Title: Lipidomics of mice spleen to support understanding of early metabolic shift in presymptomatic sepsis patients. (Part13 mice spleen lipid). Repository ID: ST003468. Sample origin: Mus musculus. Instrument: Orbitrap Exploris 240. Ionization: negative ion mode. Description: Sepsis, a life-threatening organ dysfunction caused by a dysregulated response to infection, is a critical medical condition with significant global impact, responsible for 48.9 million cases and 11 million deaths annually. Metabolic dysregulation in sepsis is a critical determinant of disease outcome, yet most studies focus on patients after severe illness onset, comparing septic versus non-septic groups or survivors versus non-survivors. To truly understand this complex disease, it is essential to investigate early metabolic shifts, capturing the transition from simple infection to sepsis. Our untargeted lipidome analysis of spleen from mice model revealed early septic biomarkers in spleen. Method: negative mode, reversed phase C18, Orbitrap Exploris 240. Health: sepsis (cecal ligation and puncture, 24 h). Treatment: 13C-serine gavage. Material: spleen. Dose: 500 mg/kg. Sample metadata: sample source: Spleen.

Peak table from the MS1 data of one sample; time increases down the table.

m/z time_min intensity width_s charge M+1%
1436.216 14.38 2.2e5 7 1 83
718.617 14.38 2.1e5 3 1 35
914.689 14.38 1.9e5 4 1 84
1462.206 14.39 4.3e5 45 - -
1280.279 14.39 2.0e5 9 1 79
1421.176 14.40 8.2e5 8 1 119
1345.161 14.40 6.2e5 8 1 86
1371.161 14.40 5.2e5 24 1 97
1426.172 14.40 4.1e5 8 - -
1343.161 14.40 3.7e5 8 1 117
734.591 14.40 3.4e5 3 - -
846.659 14.41 1.4e6 4 1 55
924.675 14.41 1.2e6 4 1 55
656.575 14.41 7.7e5 4 1 55
1397.234 14.41 7.4e5 10 - -
873.676 14.41 5.1e5 3 1 51
1285.194 14.41 4.1e5 12 - -
992.662 14.41 3.6e5 4 1 65
1225.226 14.43 4.1e5 4 1 90
1223.227 14.43 2.8e5 5 1 101
1357.281 14.43 2.2e5 9 - -
1187.252 14.44 1.6e6 5 1 111
1301.245 14.44 4.2e5 6 1 111
1268.229 14.44 3.4e5 9 1 74
850.630 14.44 2.0e5 4 1 47
368.889 14.44 1.7e5 15 - -
1252.215 14.45 1.4e6 24 1 55
966.194 14.45 1.1e6 5 1 70
1477.206 14.45 9.4e5 7 - -
1457.202 14.45 7.1e5 19 1 142
1396.529 14.45 4.9e5 3 - -
875.145 14.45 4.1e5 4 1 74
1408.324 14.45 3.6e5 5 - -
1443.241 14.45 3.1e5 7 - -
1496.263 14.45 2.9e5 5 1 67
1463.209 14.45 2.9e5 45 - -
1264.140 14.45 2.6e5 7 - -
440.889 14.45 2.6e5 17 - -
1263.142 14.45 2.0e5 21 - -
1355.286 14.45 1.7e5 9 - -
1463.332 14.46 1.6e6 4 1 134
1234.257 14.46 1.5e6 5 1 100
1354.193 14.46 1.4e6 5 - -
387.097 14.46 1.4e6 4 1 34
1099.272 14.46 1.0e6 4 1 105
965.194 14.46 9.9e5 5 - -
1370.155 14.46 7.7e5 27 1 66
1421.346 14.46 7.7e5 4 1 108
1174.293 14.46 6.4e5 3 1 60
1367.150 14.46 6.3e5 29 1 135
1396.574 14.46 6.3e5 3 - -
378.918 14.46 5.9e5 54 - -
1396.121 14.46 5.3e5 3 - -
1409.329 14.46 5.3e5 4 1 113
310.931 14.46 5.0e5 54 - -
298.047 14.46 4.8e5 4 - -
1173.290 14.46 4.8e5 4 - -
1398.573 14.46 4.6e5 3 1 73
1395.574 14.46 4.5e5 3 - -
878.215 14.46 4.1e5 3 1 53
299.044 14.46 3.8e5 3 - -
1025.252 14.46 3.5e5 4 1 99
1494.259 14.46 2.6e5 5 - -
226.966 14.46 2.5e5 9 - -
1447.240 14.46 2.4e5 6 - -
294.953 14.46 1.9e5 55 - -
206.997 14.46 1.9e5 3 - -
1266.139 14.46 1.8e5 10 1 76
1083.150 14.46 1.7e5 5 - -
1233.257 14.47 1.1e6 5 - -
203.087 14.47 6.3e5 4 - -
1027.250 14.47 4.0e5 3 1 50
288.936 14.47 3.0e5 10 - -
877.215 14.47 2.7e5 3 - -
203.074 14.47 2.3e5 5 - -
1240.141 14.47 2.0e5 16 - -
803.197 14.47 1.9e5 4 - -
362.941 14.47 1.7e5 47 - -
1341.264 14.48 6.6e5 6 1 57
1224.132 14.48 2.6e5 8 1 36
1431.324 14.48 2.0e5 5 1 58
576.863 14.48 1.8e5 8 - -
1476.208 14.49 1.0e6 7 - -
1478.204 14.49 8.1e5 7 1 69
1474.208 14.49 4.9e5 7 1 134
1484.236 14.49 4.8e5 7 1 120
1254.216 14.49 3.0e5 38 1 51
339.200 14.49 2.9e5 439 - -
1481.202 14.50 2.4e5 7 - -
1382.110 14.54 1.7e5 4 1 125
1361.209 14.56 8.3e5 11 1 121
1283.194 14.56 6.3e5 9 1 118
1313.209 14.56 4.9e5 9 1 77
694.635 14.57 1.5e6 4 1 54
684.607 14.57 4.9e5 4 1 68
1375.250 14.57 2.5e5 8 - -
711.625 14.58 3.6e5 3 1 47
1115.212 14.59 3.4e5 8 1 87
1331.306 14.60 9.3e5 4 1 105
1342.192 14.60 9.3e5 5 1 97
